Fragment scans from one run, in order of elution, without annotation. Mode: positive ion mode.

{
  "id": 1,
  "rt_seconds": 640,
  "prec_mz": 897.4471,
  "mass_to_charge": [583.2506, 270.9854, 387.0291, 880.4917, 879.4905, 459.0839, 460.0496, 823.4197, 795.3971, 252.9782, 331.0076, 226.9472, 726.3482, 611.2476],
  "rel_int": [1000, 547, 445, 388, 372, 359, 355, 355, 302, 294, 282, 278, 269, 265]
}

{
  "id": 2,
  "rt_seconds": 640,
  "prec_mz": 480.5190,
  "mass_to_charge": [480.5177, 256.2652, 441.3051, 257.2658, 468.7936, 206.0439, 143.9670, 439.3351, 458.2442, 151.9089, 242.2850, 441.0931, 455.1903, 258.2619],
  "rel_int": [1000, 150, 97, 93, 75, 65, 58, 56, 56, 54, 54, 54, 54, 53]
}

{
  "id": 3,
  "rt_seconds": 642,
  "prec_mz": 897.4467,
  "mass_to_charge": [583.2561, 270.9858, 655.2726, 286.9784, 430.9137, 571.1757, 387.0314, 767.3696, 168.9561, 460.0479, 641.2588, 459.0588, 226.9493, 683.2874],
  "rel_int": [1000, 672, 437, 307, 296, 291, 280, 262, 235, 225, 225, 209, 204, 204]
}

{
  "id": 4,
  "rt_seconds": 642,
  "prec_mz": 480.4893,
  "mass_to_charge": [256.2666, 478.5291, 154.0607, 270.3175, 478.1692, 462.8667, 442.3064, 97.0113, 311.6605, 229.2379, 284.2928, 464.3323, 206.0440, 328.3571],
  "rel_int": [1000, 404, 314, 314, 314, 308, 301, 295, 282, 276, 276, 276, 263, 263]
}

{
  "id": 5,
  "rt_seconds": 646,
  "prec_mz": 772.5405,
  "mass_to_charge": [617.5507, 618.5530, 226.9526, 135.1142, 619.5709, 353.3028, 149.1321, 498.8901, 634.8757, 280.2812, 247.2390, 606.5532, 522.6052, 109.1030],
  "rel_int": [1000, 503, 330, 197, 189, 187, 157, 155, 141, 133, 131, 121, 119, 111]
}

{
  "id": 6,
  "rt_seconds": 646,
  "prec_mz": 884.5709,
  "mass_to_charge": [881.5042, 882.5061, 625.2729, 374.1612, 824.5994, 583.2490, 713.4678, 772.5011, 362.9409, 825.6076, 712.4578, 816.5532, 356.1537, 181.9928],
  "rel_int": [1000, 547, 250, 232, 231, 206, 161, 149, 130, 129, 127, 121, 114, 113]
}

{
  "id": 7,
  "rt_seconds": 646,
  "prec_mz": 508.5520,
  "mass_to_charge": [505.4153, 506.5714, 256.2999, 465.3163, 209.1531, 257.2630, 316.8017, 371.1579, 199.8918, 503.2029, 487.5661, 204.8578, 306.9005, 226.9599],
  "rel_int": [1000, 868, 697, 605, 592, 579, 566, 566, 553, 553, 539, 526, 526, 513]
}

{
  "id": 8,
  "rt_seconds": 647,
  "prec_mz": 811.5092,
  "mass_to_charge": [497.3074, 301.0905, 569.3296, 808.5887, 373.1129, 385.1819, 570.3329, 583.3451, 377.2645, 809.5880, 639.4075, 597.3624, 794.5593, 423.2739],
  "rel_int": [1000, 943, 933, 762, 636, 594, 454, 360, 355, 347, 323, 307, 301, 299]
}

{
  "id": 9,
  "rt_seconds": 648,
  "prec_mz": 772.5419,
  "mass_to_charge": [617.5510, 618.5577, 226.9556, 362.9214, 619.5672, 620.5706, 158.9666, 151.1504, 282.1336, 571.8299, 769.5586, 155.1057, 663.8206, 109.1054],
  "rel_int": [1000, 411, 336, 133, 128, 114, 111, 99, 99, 99, 97, 96, 96, 94]
}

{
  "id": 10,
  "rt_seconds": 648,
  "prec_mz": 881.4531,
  "mass_to_charge": [583.2529, 712.4834, 824.6051, 811.5546, 374.1643, 584.2582, 555.3145, 879.4863, 825.6116, 625.2656, 772.4927, 812.5657, 245.0802, 497.3106],
  "rel_int": [1000, 785, 745, 733, 685, 657, 613, 574, 526, 522, 502, 386, 382, 374]
}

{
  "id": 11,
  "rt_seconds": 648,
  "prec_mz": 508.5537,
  "mass_to_charge": [506.5681, 284.2966, 270.3160, 256.3003, 371.1584, 413.2673, 468.9777, 491.9362, 407.1804, 226.9567, 309.3332, 318.7856, 416.4211, 439.1461],
  "rel_int": [1000, 797, 765, 719, 719, 703, 703, 687, 672, 656, 656, 656, 656, 656]
}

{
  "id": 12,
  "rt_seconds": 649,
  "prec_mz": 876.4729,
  "mass_to_charge": [615.4983, 841.5151, 616.4963, 583.2491, 842.5192, 555.3203, 305.1063, 323.1140, 631.4971, 857.5040, 584.2609, 625.2593, 764.4995, 716.3724],
  "rel_int": [1000, 844, 656, 602, 554, 500, 462, 436, 392, 350, 334, 325, 290, 268]
}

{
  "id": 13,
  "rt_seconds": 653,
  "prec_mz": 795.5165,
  "mass_to_charge": [793.5354, 791.5479, 617.5488, 497.3071, 792.5507, 498.3083, 639.5282, 618.5463, 279.0877, 243.0859, 539.3170, 640.5344, 226.9431, 280.0912],
  "rel_int": [1000, 775, 723, 656, 510, 433, 400, 321, 313, 311, 285, 273, 227, 203]
}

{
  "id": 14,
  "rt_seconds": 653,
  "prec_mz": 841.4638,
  "mass_to_charge": [279.0836, 226.9502, 233.0797, 297.0996, 615.4966, 733.4893, 567.8808, 673.4615, 377.2653, 839.5439, 261.0775, 786.5956, 362.9225, 409.2203],
  "rel_int": [1000, 382, 374, 299, 252, 213, 208, 208, 205, 205, 194, 194, 191, 183]
}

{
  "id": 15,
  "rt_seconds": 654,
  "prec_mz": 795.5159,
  "mass_to_charge": [793.5403, 497.3044, 791.5510, 639.5250, 617.5515, 792.5520, 539.3164, 498.3105, 737.5214, 226.9527, 618.5508, 455.3181, 540.3246, 790.5397],
  "rel_int": [1000, 515, 349, 213, 200, 191, 170, 146, 122, 113, 101, 83, 70, 70]
}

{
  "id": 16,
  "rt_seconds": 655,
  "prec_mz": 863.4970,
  "mass_to_charge": [795.5616, 796.5588, 842.5166, 615.5040, 841.5055, 843.5186, 797.5555, 497.3010, 859.5333, 538.3038, 860.5201, 539.3146, 747.0045, 146.9846],
  "rel_int": [1000, 328, 237, 203, 198, 158, 156, 133, 111, 103, 103, 97, 95, 94]
}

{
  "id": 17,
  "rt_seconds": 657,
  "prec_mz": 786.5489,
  "mass_to_charge": [279.0866, 297.0984, 184.0748, 233.0791, 729.5231, 251.0922, 617.3965, 677.4255, 205.0876, 784.5644, 261.0770, 280.0879, 223.0959, 565.3041],
  "rel_int": [1000, 346, 318, 287, 216, 155, 155, 144, 131, 122, 116, 100, 98, 97]
}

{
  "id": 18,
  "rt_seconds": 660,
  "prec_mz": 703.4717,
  "mass_to_charge": [591.3848, 226.9521, 592.3953, 479.2499, 669.4540, 430.9145, 362.9299, 670.4593, 498.8966, 158.9651, 286.1409, 494.5701, 591.4875, 566.8733],
  "rel_int": [1000, 938, 445, 364, 340, 313, 236, 170, 166, 149, 149, 140, 138, 136]
}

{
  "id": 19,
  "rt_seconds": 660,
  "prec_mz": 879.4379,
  "mass_to_charge": [583.2516, 842.5095, 824.6072, 374.1575, 877.5980, 615.4943, 876.5874, 875.5894, 616.5016, 584.2551, 623.2457, 841.5011, 843.5160, 857.4938],
  "rel_int": [1000, 294, 271, 225, 213, 196, 180, 173, 170, 167, 165, 164, 142, 135]
}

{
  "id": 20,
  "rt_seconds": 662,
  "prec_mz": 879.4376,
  "mass_to_charge": [583.2518, 374.1604, 816.5493, 841.5018, 584.2559, 824.5950, 323.1101, 625.2480, 876.6060, 616.4936, 306.1078, 875.5836, 300.1626, 623.2375],
  "rel_int": [1000, 220, 218, 217, 199, 199, 168, 153, 153, 143, 135, 135, 128, 126]
}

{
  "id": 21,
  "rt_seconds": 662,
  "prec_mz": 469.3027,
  "mass_to_charge": [466.5323, 467.5381, 467.3166, 267.1165, 289.1283, 226.9497, 466.8181, 302.2835, 387.9720, 467.3945, 329.1649, 467.4246, 447.1164],
  "rel_int": [1000, 573, 185, 122, 115, 109, 109, 104, 104, 99, 96, 96, 91]
}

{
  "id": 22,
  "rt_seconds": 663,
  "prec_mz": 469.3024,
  "mass_to_charge": [466.5347, 467.5383, 466.8087, 467.3097, 369.2613, 122.0579, 466.2342, 432.2688, 135.0542, 242.1892, 354.8148, 265.9537, 329.1686, 150.0969],
  "rel_int": [1000, 769, 222, 218, 137, 129, 121, 112, 106, 106, 104, 101, 101, 97]
}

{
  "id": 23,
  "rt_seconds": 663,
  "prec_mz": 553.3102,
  "mass_to_charge": [497.2778, 498.2803, 441.2190, 550.5955, 499.2851, 442.2146, 459.2599, 501.4796, 285.1021, 453.3164, 284.2726, 343.3693, 339.2144, 298.9402],
  "rel_int": [1000, 307, 159, 80, 61, 53, 49, 49, 47, 47, 46, 45, 44, 40]
}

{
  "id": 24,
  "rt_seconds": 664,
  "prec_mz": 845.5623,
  "mass_to_charge": [279.0869, 785.5876, 297.0989, 280.0908, 786.5906, 674.5063, 233.0819, 561.3358, 733.4985, 842.6442, 673.4613, 298.0988, 843.5949, 189.0928],
  "rel_int": [1000, 447, 428, 275, 252, 205, 195, 184, 174, 163, 158, 153, 151, 150]
}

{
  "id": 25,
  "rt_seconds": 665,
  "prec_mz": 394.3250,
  "mass_to_charge": [134.0972, 322.2464, 329.0005, 392.3179, 158.9613, 333.2451, 374.2088, 391.8568, 135.0990, 128.1125, 226.9477, 197.9662, 260.9442, 392.3890],
  "rel_int": [1000, 924, 519, 519, 506, 506, 506, 506, 494, 481, 481, 443, 443, 367]
}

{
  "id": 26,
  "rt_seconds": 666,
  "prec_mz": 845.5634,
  "mass_to_charge": [279.0880, 297.0981, 187.0751, 842.6396, 233.0808, 785.5852, 251.0954, 261.0757, 280.0912, 786.5983, 733.4848, 843.6032, 561.3478, 281.0964],
  "rel_int": [1000, 393, 223, 211, 208, 207, 197, 184, 178, 160, 148, 110, 106, 103]
}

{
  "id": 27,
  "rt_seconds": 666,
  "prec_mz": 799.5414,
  "mass_to_charge": [795.5500, 796.5594, 686.4566, 226.9517, 797.5602, 688.4698, 498.3069, 320.8609, 627.4531, 430.9152, 618.5527, 294.9414, 574.3290, 641.5328],
  "rel_int": [1000, 743, 558, 464, 403, 373, 348, 344, 262, 245, 236, 232, 232, 228]
}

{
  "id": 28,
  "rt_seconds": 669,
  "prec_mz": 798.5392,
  "mass_to_charge": [794.5622, 795.5589, 686.4606, 796.5690, 687.4604, 574.3405, 120.9632, 430.9100, 469.3281, 226.9527, 497.3154, 498.3180, 575.3343, 688.4708],
  "rel_int": [1000, 953, 804, 694, 533, 502, 349, 345, 345, 341, 298, 298, 274, 263]
}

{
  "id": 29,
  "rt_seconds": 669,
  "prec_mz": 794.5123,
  "mass_to_charge": [790.5493, 791.5571, 497.3087, 617.5546, 279.0869, 792.5540, 686.4536, 639.5323, 499.3131, 537.2870, 158.9659, 730.5403, 298.1038, 618.5575],
  "rel_int": [1000, 959, 771, 749, 554, 468, 443, 436, 331, 325, 296, 296, 284, 271]
}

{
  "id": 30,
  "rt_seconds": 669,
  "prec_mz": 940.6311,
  "mass_to_charge": [494.5660, 495.5683, 226.9525, 496.5694, 703.4892, 374.1638, 392.1754, 503.2466, 879.4825, 828.5746, 393.1769, 829.5424, 396.0987, 262.7116],
  "rel_int": [1000, 570, 217, 123, 117, 108, 106, 87, 86, 84, 83, 83, 70, 65]
}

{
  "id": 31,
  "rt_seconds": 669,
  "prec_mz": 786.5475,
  "mass_to_charge": [279.0872, 297.0953, 729.5299, 233.0809, 261.0763, 184.0730, 617.4031, 677.4312, 217.0858, 251.0907, 205.0857, 505.2794, 672.4399, 177.0913],
  "rel_int": [1000, 390, 321, 281, 274, 259, 245, 178, 166, 161, 142, 140, 116, 107]
}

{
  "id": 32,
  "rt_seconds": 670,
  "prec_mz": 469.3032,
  "mass_to_charge": [467.5308, 466.5371, 329.1715, 334.8123, 376.7613, 147.0671, 359.7058, 467.0947, 438.4737, 467.7715, 269.7750, 312.8849, 336.8125, 466.2306],
  "rel_int": [1000, 836, 300, 181, 167, 164, 164, 157, 153, 153, 146, 146, 146, 143]
}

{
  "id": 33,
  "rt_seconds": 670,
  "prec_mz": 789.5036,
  "mass_to_charge": [279.0870, 297.0990, 729.5284, 184.0764, 786.5945, 233.0803, 617.4048, 251.0945, 787.5955, 217.0846, 361.2385, 189.0923, 730.5264, 618.4017],
  "rel_int": [1000, 448, 322, 292, 266, 251, 230, 186, 186, 159, 138, 137, 137, 131]
}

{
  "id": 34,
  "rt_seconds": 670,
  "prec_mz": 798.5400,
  "mass_to_charge": [686.4611, 795.5577, 794.5681, 796.5514, 226.9504, 618.5435, 120.9655, 498.9142, 574.3378, 687.4542, 388.8586, 430.9147, 688.4676, 737.5030],
  "rel_int": [1000, 655, 519, 477, 355, 348, 323, 300, 284, 268, 232, 232, 216, 216]
}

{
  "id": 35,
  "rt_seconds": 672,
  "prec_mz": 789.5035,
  "mass_to_charge": [279.0852, 184.0737, 280.0872, 297.0962, 730.5302, 729.5318, 617.4008, 786.5969, 233.0825, 677.4144, 787.5978, 261.0767, 251.0872, 235.0989],
  "rel_int": [1000, 324, 267, 221, 209, 202, 200, 192, 178, 145, 141, 126, 121, 118]
}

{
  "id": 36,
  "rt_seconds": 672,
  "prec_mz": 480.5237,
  "mass_to_charge": [116.1138, 254.2894, 228.2393, 216.9318, 226.9441, 411.1199, 300.1252, 174.9362, 478.3230, 299.3292, 256.2660, 414.2574, 478.4982, 263.1406],
  "rel_int": [1000, 954, 894, 849, 727, 727, 621, 576, 576, 560, 545, 545, 545, 530]
}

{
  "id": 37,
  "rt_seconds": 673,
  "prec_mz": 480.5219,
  "mass_to_charge": [135.0564, 256.2603, 347.0336, 361.2240, 399.1818, 110.1237, 439.0147, 462.5240, 123.0405, 478.3315, 228.2343, 406.3435, 257.3101, 325.7438],
  "rel_int": [1000, 982, 800, 782, 782, 764, 764, 745, 709, 672, 654, 654, 636, 636]
}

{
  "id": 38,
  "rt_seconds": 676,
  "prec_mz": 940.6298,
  "mass_to_charge": [494.5660, 226.9524, 495.5683, 498.9085, 583.2585, 880.6556, 496.5722, 362.9241, 831.5880, 829.5685, 566.8868, 328.1630, 828.5626, 634.8643],
  "rel_int": [1000, 372, 321, 124, 89, 85, 81, 78, 76, 73, 62, 58, 58, 57]
}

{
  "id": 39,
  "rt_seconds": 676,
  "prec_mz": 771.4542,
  "mass_to_charge": [703.5114, 617.5549, 704.5126, 430.9150, 226.9519, 705.5250, 158.9668, 618.5526, 591.3880, 619.5695, 498.9099, 362.9299, 566.8931, 479.2638],
  "rel_int": [1000, 400, 396, 226, 225, 222, 134, 133, 124, 121, 112, 91, 87, 80]
}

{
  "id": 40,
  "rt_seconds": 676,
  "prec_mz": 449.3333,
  "mass_to_charge": [149.0279, 253.9789, 286.3238, 226.9552, 446.7728, 446.2912, 142.1821, 150.0265, 226.1087, 446.3522, 253.1358, 166.0623, 242.2980, 167.0357],
  "rel_int": [1000, 764, 623, 613, 566, 538, 481, 462, 453, 434, 406, 396, 349, 340]
}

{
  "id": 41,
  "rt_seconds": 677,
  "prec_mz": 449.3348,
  "mass_to_charge": [149.0252, 447.3423, 226.9471, 307.1968, 141.1617, 122.1503, 446.3712, 243.9642, 315.1864, 243.0946, 446.5282, 99.1122, 142.1712, 165.8313],
  "rel_int": [1000, 918, 796, 745, 663, 623, 572, 531, 531, 510, 500, 480, 480, 480]
}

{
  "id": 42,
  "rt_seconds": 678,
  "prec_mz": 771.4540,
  "mass_to_charge": [703.5128, 704.5143, 617.5477, 591.3918, 226.9524, 618.5562, 158.9633, 430.9207, 705.5156, 479.2792, 461.2540, 498.9021, 592.3917, 335.2133],
  "rel_int": [1000, 448, 211, 197, 177, 159, 135, 122, 86, 79, 77, 70, 70, 64]
}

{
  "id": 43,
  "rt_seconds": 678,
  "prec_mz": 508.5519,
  "mass_to_charge": [469.3288, 470.3370, 506.5693, 256.3002, 207.8163, 362.9323, 416.1148, 439.1476, 226.9482, 400.3760, 158.9683, 371.1761, 505.3801, 381.8074],
  "rel_int": [1000, 343, 323, 238, 159, 159, 155, 149, 142, 142, 139, 132, 132, 125]
}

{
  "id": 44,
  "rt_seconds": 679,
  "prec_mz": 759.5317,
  "mass_to_charge": [647.4506, 535.3208, 649.4650, 648.4523, 226.9519, 423.1990, 537.3208, 536.3276, 536.3651, 648.5101, 757.5662, 509.3295, 586.4548, 757.6012],
  "rel_int": [1000, 428, 357, 346, 326, 221, 215, 180, 172, 167, 162, 144, 126, 126]
}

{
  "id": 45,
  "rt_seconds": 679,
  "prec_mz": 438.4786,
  "mass_to_charge": [363.2243, 192.0844, 371.1577, 242.2867, 186.2159, 252.8805],
  "rel_int": [1000, 981, 885, 846, 788, 538]
}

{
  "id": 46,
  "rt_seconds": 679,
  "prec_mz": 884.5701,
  "mass_to_charge": [882.5258, 284.1687, 881.5139, 494.5553, 146.1214, 226.9525, 374.1571, 824.5909, 881.4642, 346.1682, 330.1649, 772.4974, 816.5363, 825.5983],
  "rel_int": [1000, 978, 887, 782, 744, 729, 729, 684, 662, 632, 586, 571, 549, 541]
}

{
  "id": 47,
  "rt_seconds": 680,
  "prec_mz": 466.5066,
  "mass_to_charge": [464.5212, 352.8195, 252.8854, 229.2436, 293.2791, 463.2823, 160.1197, 242.2512, 415.4736, 417.3134, 347.1933, 353.1597, 461.7756, 463.4015],
  "rel_int": [1000, 577, 536, 516, 474, 464, 443, 443, 443, 443, 412, 412, 412, 412]
}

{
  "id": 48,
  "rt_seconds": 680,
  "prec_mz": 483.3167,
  "mass_to_charge": [480.5486, 481.5569, 481.5187, 336.1930, 481.4831, 343.1919, 383.2199, 449.0672, 254.2796, 350.8106, 292.1584, 481.2498, 256.2989, 364.1500],
  "rel_int": [1000, 863, 213, 147, 129, 126, 126, 124, 118, 118, 116, 116, 111, 103]
}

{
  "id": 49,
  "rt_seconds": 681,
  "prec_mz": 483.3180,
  "mass_to_charge": [480.5494, 481.5540, 226.9527, 481.3140, 386.6638, 402.2252, 256.2682, 348.8932, 148.0167, 303.1111, 445.3463, 182.0914, 298.9185, 254.2826],
  "rel_int": [1000, 601, 111, 100, 72, 66, 64, 62, 58, 57, 57, 52, 52, 51]
}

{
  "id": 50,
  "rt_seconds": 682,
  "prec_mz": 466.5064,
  "mass_to_charge": [186.0201, 153.1774, 256.2650, 360.1917, 386.1786, 385.1780, 226.9462, 227.9492, 243.2896, 335.2665, 381.3135, 463.3723, 464.5153],
  "rel_int": [1000, 735, 603, 588, 588, 574, 544, 544, 529, 529, 500, 486, 486]
}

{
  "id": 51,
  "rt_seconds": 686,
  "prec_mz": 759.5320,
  "mass_to_charge": [647.4503, 648.4518, 535.3245, 536.3284, 423.2014, 649.4519, 517.3098, 518.3138],
  "rel_int": [1000, 458, 347, 122, 91, 70, 70, 57]
}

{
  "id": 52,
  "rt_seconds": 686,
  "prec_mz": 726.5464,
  "mass_to_charge": [685.4358, 686.4454, 723.4977, 687.4231, 683.4230, 320.8647, 158.9659, 524.8450, 688.4460, 327.1441, 684.2697, 265.1302, 724.4983, 181.0594],
  "rel_int": [1000, 467, 148, 145, 107, 81, 80, 80, 79, 76, 69, 66, 61, 60]
}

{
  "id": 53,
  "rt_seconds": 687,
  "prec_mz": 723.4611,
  "mass_to_charge": [685.4346, 686.4368, 687.4514, 252.8793, 720.4737, 721.4834, 719.4843, 683.4153, 420.8911, 439.2645, 720.5057, 209.0779, 90.9745, 448.9459],
  "rel_int": [1000, 359, 113, 73, 72, 69, 63, 62, 60, 55, 53, 49, 48, 47]
}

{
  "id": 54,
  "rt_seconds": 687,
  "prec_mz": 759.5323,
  "mass_to_charge": [647.4524, 648.4581, 535.3266, 536.3325, 649.4589, 423.2029, 226.9554, 517.3147, 537.3346],
  "rel_int": [1000, 409, 298, 97, 89, 86, 56, 52, 46]
}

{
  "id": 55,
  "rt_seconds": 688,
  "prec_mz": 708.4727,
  "mass_to_charge": [704.5204, 663.4565, 496.2758, 705.5153, 495.2667, 551.3290, 439.2021, 664.4594, 706.5168, 552.3411, 705.3932, 362.9224, 665.4515, 607.3923],
  "rel_int": [1000, 589, 497, 476, 370, 306, 234, 185, 176, 145, 119, 109, 96, 94]
}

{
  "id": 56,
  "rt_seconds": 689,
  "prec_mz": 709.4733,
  "mass_to_charge": [495.2665, 551.3267, 663.4510, 664.4557, 496.2702, 552.3334, 439.2017, 607.3867, 440.2055, 608.3895, 383.1365, 705.5157, 665.4555, 497.2693],
  "rel_int": [1000, 655, 551, 404, 374, 312, 300, 212, 173, 137, 112, 109, 99, 95]
}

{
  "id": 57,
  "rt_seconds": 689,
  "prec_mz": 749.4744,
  "mass_to_charge": [685.4372, 686.4339, 709.3881, 747.5765, 682.4099, 495.3008, 226.9491, 747.8464, 663.4650, 708.3807, 149.0238, 717.4572, 163.0775, 626.8184],
  "rel_int": [1000, 241, 180, 173, 139, 122, 121, 112, 105, 97, 92, 90, 87, 87]
}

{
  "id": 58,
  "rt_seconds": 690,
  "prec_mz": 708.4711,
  "mass_to_charge": [495.2654, 663.4540, 551.3288, 664.4564, 496.2661, 552.3311, 705.5142, 439.2035, 704.5122, 607.3917, 665.4583, 608.3959, 440.2071, 553.3277],
  "rel_int": [1000, 938, 519, 503, 242, 184, 175, 174, 172, 143, 110, 109, 90, 67]
}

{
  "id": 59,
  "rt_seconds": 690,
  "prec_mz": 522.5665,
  "mass_to_charge": [270.3151, 483.3367, 239.1759, 454.1605, 435.9390, 460.9979, 216.9379, 269.2096, 519.3802, 184.8923, 254.2896, 270.2759, 485.3512, 271.3215],
  "rel_int": [1000, 683, 610, 610, 598, 524, 512, 512, 512, 500, 500, 500, 500, 488]
}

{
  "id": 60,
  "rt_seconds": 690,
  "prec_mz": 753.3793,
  "mass_to_charge": [685.4355, 686.4404, 687.4454, 749.5262, 750.5229, 688.4403, 647.4429, 686.3512, 685.5006, 253.0678, 737.5939, 200.9903, 535.3170, 226.9525],
  "rel_int": [1000, 575, 304, 245, 174, 128, 125, 125, 116, 92, 92, 68, 64, 63]
}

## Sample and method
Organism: Cyanobacteria
Acquired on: maXis
Preparation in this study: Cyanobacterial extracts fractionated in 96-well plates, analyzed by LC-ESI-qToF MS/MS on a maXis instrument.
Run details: method: LC-ESI-qToF MS/MS, maXis
Dataset: Cyanobacteria
